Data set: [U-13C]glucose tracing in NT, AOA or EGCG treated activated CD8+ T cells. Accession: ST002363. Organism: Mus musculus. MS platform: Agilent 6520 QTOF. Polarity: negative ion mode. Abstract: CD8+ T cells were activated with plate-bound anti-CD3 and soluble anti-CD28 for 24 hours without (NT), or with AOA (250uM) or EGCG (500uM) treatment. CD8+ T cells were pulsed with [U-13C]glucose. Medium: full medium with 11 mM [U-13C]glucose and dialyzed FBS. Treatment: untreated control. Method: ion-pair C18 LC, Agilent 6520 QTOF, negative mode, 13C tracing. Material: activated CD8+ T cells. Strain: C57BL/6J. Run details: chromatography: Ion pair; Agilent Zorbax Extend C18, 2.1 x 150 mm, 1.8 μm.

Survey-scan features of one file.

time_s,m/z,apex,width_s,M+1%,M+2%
377,1342.779,1.3e3,3,51,-
377,1279.798,4.2e3,2,37,14
377,1347.785,3.3e3,3,40,-
377,798.373,3.3e3,3,17,-
377,1415.773,2.8e3,2,40,21
377,1483.760,2.4e3,2,43,-
377,900.857,2.2e3,3,59,-
377,968.843,2.2e3,3,65,-
377,1172.808,1.8e3,3,28,-
377,1076.337,1.4e3,2,155,-
377,1517.763,1.3e3,2,-,-
377,1314.297,1.2e3,2,-,-
377,973.855,3.3e3,2,35,-
377,1041.844,3.2e3,2,28,-
377,905.867,2.6e3,2,-,-
377,1109.830,2.2e3,2,41,-
377,1177.820,2.0e3,2,-,-
377,1245.807,2.0e3,2,56,-
377,1313.792,1.8e3,2,-,-
377,832.869,1.7e3,2,58,-
377,1381.785,1.5e3,2,60,-
377,1251.315,1.4e3,2,39,-
377,1144.324,1.3e3,2,143,-
377,1178.318,1.2e3,2,-,-
377,1585.750,1.2e3,2,66,-
377,1110.327,1.2e3,2,76,-
377,1290.819,2.2e3,3,39,24
377,1358.806,1.9e3,2,-,-
377,1081.344,1.6e3,2,42,-
377,974.353,1.5e3,2,79,-
377,1115.341,1.4e3,2,-,-
377,1008.344,1.4e3,3,172,-
377,1149.335,1.4e3,2,-,-
377,837.883,1.3e3,2,-,-
377,1183.330,1.3e3,2,-,-
378,1018.866,4.4e3,2,32,-
378,1154.843,2.9e3,2,36,28
378,1222.832,2.8e3,2,37,23
378,1013.360,1.7e3,2,30,-
378,1047.353,1.6e3,2,-,-
378,1426.792,1.6e3,2,40,-
378,961.901,2.0e3,1,-,-
378,893.913,2.0e3,2,-,-
378,1045.009,1.7e3,3,-,-
378,1233.847,1.5e3,2,-,-
378,1097.875,1.4e3,2,-,-
378,1165.858,1.4e3,2,-,-
378,979.359,1.3e3,2,-,-
378,338.991,3.9e3,2,-,-
378,110.985,2.2e3,2,-,-
378,825.926,2.1e3,2,-,-
378,186.088,1.9e3,2,-,-
378,757.935,1.8e3,2,-,-
378,689.950,1.6e3,1,-,-
378,621.962,1.5e3,1,-,-
378,178.972,1.3e3,2,-,-
378,1087.843,1.2e3,3,73,-
378,227.077,1.2e3,2,-,-
378,233.097,4.0e3,2,-,-
378,181.971,2.3e3,2,-,-
378,295.064,1.5e3,2,-,-
379,187.999,1.9e3,2,-,-
379,442.892,2.6e3,3,-,-
379,104.954,1.6e3,3,-,-
379,102.956,3.9e3,3,-,-
379,306.918,3.1e3,2,-,-
379,238.931,3.0e3,2,-,-
379,578.867,2.9e3,2,-,-
379,510.881,2.8e3,2,-,-
379,646.855,2.2e3,2,-,-
380,752.820,4.1e3,3,16,-
380,820.807,3.9e3,2,-,-
380,888.795,3.5e3,2,-,-
380,956.784,3.2e3,2,-,-
380,1024.771,2.2e3,2,-,-
380,563.951,1.7e3,2,-,-
380,631.935,1.6e3,2,-,-
380,495.964,1.6e3,2,-,-
380,1092.761,1.5e3,1,-,-
380,427.976,1.6e3,2,-,-
380,699.922,1.4e3,2,-,-
380,650.842,1.3e3,2,-,-
380,362.999,1.2e3,3,-,-
380,359.991,2.0e3,2,-,-
380,582.855,1.3e3,2,-,-
380,292.004,1.7e3,3,-,-
380,238.927,1.7e3,1,-,-
380,359.987,1.5e3,2,-,-
380,727.871,1.5e3,3,-,-
380,380.869,1.3e3,1,-,-
381,224.014,3.6e3,2,-,-
381,159.037,2.3e3,2,-,-
381,227.025,1.7e3,2,-,-
381,591.896,1.4e3,2,-,-
381,569.914,1.3e3,1,-,-
381,501.929,1.2e3,2,-,-
381,224.016,3.5e3,2,-,-
381,277.133,3.3e3,2,-,-
381,89.042,2.6e3,3,-,-
381,230.078,2.6e3,4,-,-
381,110.045,2.1e3,4,-,-
381,86.986,2.0e3,6,-,-
381,433.945,1.2e3,2,-,-
381,303.040,1.5e3,4,-,-
381,166.062,1.2e3,3,-,-
381,90.019,1.2e3,3,-,-
381,136.051,3.9e3,3,-,-
381,826.775,2.5e3,3,-,-
381,136.983,2.5e3,5,-,-
381,894.760,1.6e3,3,-,-
381,100.030,1.4e3,3,-,-
381,233.084,1.3e3,3,-,-
381,154.972,1.3e3,7,-,-
382,668.818,4.1e3,4,11,-
382,154.062,2.5e3,4,-,-
382,480.870,2.0e3,3,-,-
382,551.840,1.3e3,2,-,-
382,690.798,4.0e3,4,-,-
382,758.785,3.3e3,3,-,-
382,622.811,2.2e3,3,-,-
382,832.741,2.0e3,4,-,-
382,810.760,2.7e3,4,-,-
382,764.756,2.4e3,3,-,-
382,186.939,1.9e3,5,-,-
382,900.726,1.7e3,4,-,-
382,742.771,4.4e3,3,-,-
382,214.933,3.6e3,6,-,-
382,298.066,2.7e3,6,-,-
382,952.701,1.5e3,4,-,-
383,890.679,3.0e3,3,-,-
383,884.710,2.9e3,3,-,-
383,379.145,1.9e3,3,-,-
383,685.788,1.4e3,2,-,-
383,906.697,1.4e3,3,-,-
383,659.788,1.3e3,2,-,-
383,1026.652,1.2e3,3,-,-
383,546.817,1.6e3,3,-,-
383,577.829,1.4e3,1,-,-
383,1032.625,1.3e3,3,-,-
383,748.737,3.8e3,3,-,-
383,442.874,2.9e3,4,-,-
383,868.697,2.4e3,3,-,-
383,651.783,1.6e3,2,-,-
383,617.793,1.6e3,2,-,-
383,580.811,1.4e3,3,-,-
383,654.761,1.4e3,2,-,-
383,583.794,1.4e3,3,-,-
383,726.756,1.3e3,2,-,-
383,300.932,2.8e3,5,-,-
383,119.036,1.8e3,6,-,-
383,754.708,1.7e3,3,-,-
383,541.793,1.6e3,2,-,-
383,688.758,1.3e3,3,-,-
384,732.722,4.5e3,3,-,-
384,612.763,2.5e3,3,-,-
384,874.663,2.5e3,2,-,-
384,567.780,2.0e3,2,-,-
384,646.755,1.7e3,2,-,-
384,590.780,1.7e3,2,-,-
384,643.776,1.2e3,1,-,-
384,800.710,3.7e3,4,-,-
384,288.888,2.3e3,4,-,-
384,593.763,1.9e3,2,-,-
384,646.764,1.7e3,2,-,-
384,496.808,1.7e3,2,-,-
384,575.788,1.6e3,3,-,-
384,462.813,1.5e3,3,-,-
384,649.745,1.4e3,1,-,-
384,638.758,1.3e3,2,-,-
384,664.737,2.2e3,3,-,-
384,852.681,2.0e3,4,-,-
384,451.823,1.9e3,2,-,-
384,615.814,1.8e3,3,-,-
384,1046.604,1.5e3,2,-,-
384,683.735,1.4e3,2,-,-
384,828.716,1.3e3,3,-,-
384,720.725,1.2e3,2,-,-
384,926.641,3.3e3,2,-,-
384,942.651,2.5e3,4,-,-
384,964.631,2.3e3,3,-,-
384,582.771,2.2e3,2,-,-
384,511.802,2.0e3,2,-,-
384,675.804,1.9e3,1,-,-
384,568.795,1.7e3,3,-,-
384,340.858,1.6e3,6,-,-
384,146.946,1.3e3,5,-,-
384,986.623,1.2e3,1,-,-
385,904.654,3.9e3,2,-,-
385,571.782,2.7e3,2,-,-
385,631.762,2.6e3,2,-,-
385,822.691,2.4e3,4,-,-
385,702.734,2.3e3,2,-,-
385,1024.619,1.9e3,2,-,-
385,893.664,1.7e3,2,-,-
385,773.703,1.5e3,2,-,-
385,604.838,1.3e3,3,-,-
385,713.726,1.3e3,1,-,-
385,757.767,1.2e3,2,-,-
385,844.680,1.2e3,3,-,-
385,560.790,3.6e3,2,-,-
